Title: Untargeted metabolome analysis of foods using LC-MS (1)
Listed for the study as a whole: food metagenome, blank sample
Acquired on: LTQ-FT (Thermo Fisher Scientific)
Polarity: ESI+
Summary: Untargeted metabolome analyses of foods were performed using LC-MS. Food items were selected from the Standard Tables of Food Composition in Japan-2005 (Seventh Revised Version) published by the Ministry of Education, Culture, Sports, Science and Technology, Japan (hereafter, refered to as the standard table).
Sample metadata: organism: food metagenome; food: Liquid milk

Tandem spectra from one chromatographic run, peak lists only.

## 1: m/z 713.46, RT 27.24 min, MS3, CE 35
strong (>30%): 337.716 464.518 695.528 696.457
medium (5-30%): 240.176 321.494 354.701 448.285 469.473 485.350 582.636

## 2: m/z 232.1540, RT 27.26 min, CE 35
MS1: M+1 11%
strong (>30%): 84.932 173.014
weak (<5%): 144.130 190.935

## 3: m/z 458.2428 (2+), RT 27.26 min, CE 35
strong (>30%): 449.510 674.351 713.496
medium (5-30%): 203.008 230.953 242.164 302.355 392.295 405.995 675.305 695.689 714.433 802.501
weak (<5%): 440.920 693.386

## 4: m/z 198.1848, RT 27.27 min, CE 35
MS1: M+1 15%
strong (>30%): 69.070 82.973 85.904 95.127 96.989 106.857 110.864 113.865 179.920 181.119
medium (5-30%): 66.935 80.991 101.133 122.964 123.916 124.976 127.851 134.843 140.040 154.146 170.114 188.870

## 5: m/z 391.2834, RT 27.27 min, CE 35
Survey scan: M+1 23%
strong (>30%): 149.008 279.897
medium (5-30%): 150.077 361.208

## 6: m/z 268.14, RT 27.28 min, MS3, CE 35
strong (>30%): 212.038
medium (5-30%): 252.231

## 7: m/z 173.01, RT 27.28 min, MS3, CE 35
strong (>30%): 84.940
medium (5-30%): 154.662

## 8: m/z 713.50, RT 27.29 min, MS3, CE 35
strong (>30%): 472.503 685.253 695.861
medium (5-30%): 454.314 464.517 632.086 696.677

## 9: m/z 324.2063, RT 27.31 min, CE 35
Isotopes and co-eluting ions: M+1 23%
strong (>30%): 268.127

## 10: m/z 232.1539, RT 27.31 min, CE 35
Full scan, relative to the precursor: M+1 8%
strong (>30%): 84.869 172.963
weak (<5%): 144.017 190.991

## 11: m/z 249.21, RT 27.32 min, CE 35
strong (>30%): 172.927
medium (5-30%): 100.912 116.924 221.119 230.852 234.848
weak (<5%): 175.991 200.161

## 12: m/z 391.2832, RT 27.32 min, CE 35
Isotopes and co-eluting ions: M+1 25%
strong (>30%): 148.924 150.042 167.808 279.052 280.026
medium (5-30%): 166.885 242.179 280.892 289.983 301.814 375.280

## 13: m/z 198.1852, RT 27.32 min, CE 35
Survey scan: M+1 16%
strong (>30%): 80.947 82.932 96.999 107.090 111.124 121.009 128.060 142.132 156.964 163.158 180.001
medium (5-30%): 72.036 85.919 92.920 95.060 99.950 113.944 124.131 139.129 141.012 151.912 181.008

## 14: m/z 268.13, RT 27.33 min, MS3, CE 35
strong (>30%): 212.072
medium (5-30%): 252.133

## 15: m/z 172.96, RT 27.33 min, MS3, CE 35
strong (>30%): 84.935
medium (5-30%): 154.854

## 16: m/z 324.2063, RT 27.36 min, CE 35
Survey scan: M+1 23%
strong (>30%): 268.130
weak (<5%): 212.120

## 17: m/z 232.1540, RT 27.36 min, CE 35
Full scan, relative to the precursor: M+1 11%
strong (>30%): 84.917 173.012

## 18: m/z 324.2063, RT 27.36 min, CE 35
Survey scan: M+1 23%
strong (>30%): 268.154 269.203
medium (5-30%): 288.828

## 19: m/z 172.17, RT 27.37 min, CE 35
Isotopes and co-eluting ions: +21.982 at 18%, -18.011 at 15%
strong (>30%): 130.853
medium (5-30%): 152.091 154.109 154.842
weak (<5%): 144.063

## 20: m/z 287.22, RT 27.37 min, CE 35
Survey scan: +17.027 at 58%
strong (>30%): 195.117 228.972 241.084 245.291 266.879 269.245
medium (5-30%): 143.053 169.034 173.110 183.862 186.933 217.052 253.242 280.917

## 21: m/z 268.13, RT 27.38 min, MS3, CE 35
strong (>30%): 212.136
weak (<5%): 252.149

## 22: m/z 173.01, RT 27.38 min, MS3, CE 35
strong (>30%): 84.921
weak (<5%): 70.256 154.766

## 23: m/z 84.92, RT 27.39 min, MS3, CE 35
strong (>30%): 56.900

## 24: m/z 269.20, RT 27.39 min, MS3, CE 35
strong (>30%): 213.089
medium (5-30%): 211.892 253.051 254.435

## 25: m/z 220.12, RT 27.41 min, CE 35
strong (>30%): 202.146
medium (5-30%): 89.952 184.111
weak (<5%): 174.160

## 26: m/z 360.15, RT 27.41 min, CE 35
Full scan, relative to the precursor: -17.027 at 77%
strong (>30%): 185.984 250.045 262.119 342.842
medium (5-30%): 201.832 283.312 324.891 341.344

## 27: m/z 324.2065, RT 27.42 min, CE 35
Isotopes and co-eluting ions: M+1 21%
strong (>30%): 269.254
medium (5-30%): 289.002
weak (<5%): 213.211

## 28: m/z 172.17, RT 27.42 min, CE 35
strong (>30%): 130.883 153.928 155.023
medium (5-30%): 56.920 125.901 127.958
weak (<5%): 83.896 150.008

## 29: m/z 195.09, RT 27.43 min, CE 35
strong (>30%): 137.959
medium (5-30%): 150.919 153.882 177.129
weak (<5%): 92.931 133.079

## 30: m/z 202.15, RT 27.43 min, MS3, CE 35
strong (>30%): 183.982
medium (5-30%): 115.968 142.162 174.090
weak (<5%): 94.975 98.043 141.141 160.076

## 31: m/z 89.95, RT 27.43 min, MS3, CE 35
strong (>30%): 71.954
medium (5-30%): 75.315

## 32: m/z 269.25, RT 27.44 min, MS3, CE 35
strong (>30%): 212.087 213.171
medium (5-30%): 253.234
weak (<5%): 185.099

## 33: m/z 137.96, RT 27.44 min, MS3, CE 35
strong (>30%): 109.837 110.872

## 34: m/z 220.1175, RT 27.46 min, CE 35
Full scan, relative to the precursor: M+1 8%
strong (>30%): 202.046
medium (5-30%): 89.965 184.042
weak (<5%): 115.960 174.186

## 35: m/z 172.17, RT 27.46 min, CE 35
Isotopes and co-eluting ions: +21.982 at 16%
strong (>30%): 130.737 151.857 153.978
medium (5-30%): 112.716 116.063 125.604

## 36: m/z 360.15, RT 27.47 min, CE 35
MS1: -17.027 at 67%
strong (>30%): 262.293 342.699
medium (5-30%): 245.796 311.288 313.762 318.064 329.160 336.910 348.771
weak (<5%): 244.021

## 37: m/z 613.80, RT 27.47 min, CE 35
strong (>30%): 566.883 594.121 595.525

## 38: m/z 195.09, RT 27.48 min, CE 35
strong (>30%): 137.904
medium (5-30%): 88.907 153.822 167.038 176.973
weak (<5%): 133.084 151.032

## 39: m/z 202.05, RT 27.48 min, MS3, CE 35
strong (>30%): 184.011
medium (5-30%): 97.890 115.907 141.973 174.111
weak (<5%): 155.974

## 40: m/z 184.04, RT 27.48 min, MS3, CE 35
strong (>30%): 124.065 141.979 165.975
medium (5-30%): 86.113 113.056

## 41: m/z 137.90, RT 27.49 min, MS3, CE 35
strong (>30%): 68.983 109.771

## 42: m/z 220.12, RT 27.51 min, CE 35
strong (>30%): 184.087 202.109
medium (5-30%): 89.895
weak (<5%): 116.046 174.005

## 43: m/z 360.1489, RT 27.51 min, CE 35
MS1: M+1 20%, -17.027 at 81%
strong (>30%): 262.080 342.732
medium (5-30%): 178.989 213.199 283.146 301.015 324.865
weak (<5%): 304.920 329.362

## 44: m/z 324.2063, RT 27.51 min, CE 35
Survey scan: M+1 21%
strong (>30%): 269.139
medium (5-30%): 268.169 288.865

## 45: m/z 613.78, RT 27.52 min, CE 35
strong (>30%): 433.120 568.028 593.181 597.025

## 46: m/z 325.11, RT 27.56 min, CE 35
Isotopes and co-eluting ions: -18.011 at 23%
strong (>30%): 268.124 269.184
medium (5-30%): 288.802
weak (<5%): 211.982

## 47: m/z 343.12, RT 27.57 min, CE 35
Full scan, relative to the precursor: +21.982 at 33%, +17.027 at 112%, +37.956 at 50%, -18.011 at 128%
strong (>30%): 295.838 325.218
medium (5-30%): 277.223 289.147 299.075

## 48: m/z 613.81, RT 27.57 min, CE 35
strong (>30%): 341.541 515.963 578.008

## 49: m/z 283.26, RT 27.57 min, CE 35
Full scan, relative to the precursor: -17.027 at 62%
strong (>30%): 247.264 265.220
medium (5-30%): 82.867 95.031 115.105 123.143 135.043 142.822 156.124 165.066 171.044 237.232 241.979
weak (<5%): 97.089 116.009 154.846 179.984 182.840 211.085 213.133 238.766 267.874

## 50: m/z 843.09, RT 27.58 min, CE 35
strong (>30%): 825.605
medium (5-30%): 378.178 764.919 824.975

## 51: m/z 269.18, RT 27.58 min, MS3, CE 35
strong (>30%): 213.184
medium (5-30%): 167.112 212.078 253.380
weak (<5%): 165.856

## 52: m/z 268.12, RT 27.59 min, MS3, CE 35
strong (>30%): 212.132
medium (5-30%): 196.947

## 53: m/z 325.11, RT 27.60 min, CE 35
strong (>30%): 268.189 269.243
weak (<5%): 240.950 288.892

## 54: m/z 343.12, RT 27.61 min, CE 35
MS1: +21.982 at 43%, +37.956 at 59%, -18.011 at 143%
strong (>30%): 250.224 307.033 307.819 326.052
medium (5-30%): 158.075 213.070

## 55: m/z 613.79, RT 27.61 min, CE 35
strong (>30%): 581.144
medium (5-30%): 296.049 494.467 504.803 515.052 529.350 553.225 596.238

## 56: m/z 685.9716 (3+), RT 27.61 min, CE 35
strong (>30%): 877.197 1919.115 1940.191 1954.666 1957.592 1960.807 1988.632 1991.881 1993.515 1998.670
medium (5-30%): 1844.195 1894.872 1918.297 1929.161 1938.340 1955.476 1971.236 1972.182 1976.106 1978.147 1984.036 1997.431

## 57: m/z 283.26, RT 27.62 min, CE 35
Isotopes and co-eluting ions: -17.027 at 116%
strong (>30%): 265.198
medium (5-30%): 135.115 136.973 149.052 151.193 215.905 241.179 242.017 247.219 279.795
weak (<5%): 83.048 132.867 143.164 163.021 187.116 225.140 271.011

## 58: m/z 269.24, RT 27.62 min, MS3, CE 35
strong (>30%): 213.051
medium (5-30%): 212.124
weak (<5%): 253.362

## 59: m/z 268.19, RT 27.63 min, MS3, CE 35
strong (>30%): 212.114

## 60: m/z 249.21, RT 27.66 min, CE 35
strong (>30%): 173.014
medium (5-30%): 114.920 116.847 172.156 204.955 230.883
weak (<5%): 83.029 222.235

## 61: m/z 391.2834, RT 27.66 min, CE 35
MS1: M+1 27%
strong (>30%): 148.971 166.895 279.124 280.046 321.745 338.884 385.662
medium (5-30%): 149.997 168.160 273.819 293.962 315.164 373.883

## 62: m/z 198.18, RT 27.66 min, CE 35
strong (>30%): 69.010 80.958 82.953 92.922 95.067 97.002 106.974 110.849 120.994 128.121 156.924 180.184
medium (5-30%): 66.943 79.051 99.937 124.977 135.040 138.183 138.963 152.066 162.873 181.058

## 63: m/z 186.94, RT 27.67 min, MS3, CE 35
strong (>30%): 114.806 124.873 145.920
medium (5-30%): 96.901 143.029 159.160
weak (<5%): 163.737 171.882
